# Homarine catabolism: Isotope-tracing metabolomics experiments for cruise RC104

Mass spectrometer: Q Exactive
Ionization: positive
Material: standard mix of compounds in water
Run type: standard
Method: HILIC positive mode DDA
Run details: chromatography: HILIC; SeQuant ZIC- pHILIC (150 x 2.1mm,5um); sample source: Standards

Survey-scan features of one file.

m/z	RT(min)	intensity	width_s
113.0600	9.32	1.3e4	21
252.1192	9.32	1.1e4	13
88.0479	9.32	1.1e4	13
313.0891	9.32	9.9e3	15
171.0652	9.34	1.4e4	21
235.1176	9.34	1.4e4	15
164.1363	9.34	1.1e4	46
122.0814	9.37	2.6e4	14
103.0394	9.37	1.4e4	16
243.2067	9.37	9.4e3	22
223.0966	9.37	9.1e3	20
137.1074	9.37	8.7e3	16
242.0196	9.37	8.0e3	10
143.0666	9.37	7.9e3	18
165.0304	9.37	7.6e3	23
107.9671	9.37	7.1e3	18
293.1705	9.39	2.2e4	14
257.0995	9.39	1.9e4	20
187.9448	9.39	7.9e3	13
113.0713	9.39	7.8e3	18
220.9900	9.39	6.5e3	8
198.0084	9.41	1.1e4	36
144.0518	9.41	7.3e3	23
202.9180	9.44	1.1e4	40
298.1134	9.44	9.5e3	16
224.9873	9.44	8.3e3	13
83.0211	9.44	7.9e3	14
536.1652	9.44	7.9e3	30
163.9562	9.44	7.4e3	12
144.9274	9.46	1.1e4	47
122.9700	9.48	1.1e4	40
167.0615	9.48	7.2e3	7
136.9463	9.50	9.0e3	23
397.9709	9.50	8.3e3	34
218.0250	9.53	1.3e4	18
222.9526	9.53	1.3e4	68
182.0776	9.53	8.9e3	24
272.1426	9.53	7.1e3	7
239.1424	9.53	6.6e3	19
219.0590	9.55	2.9e4	15
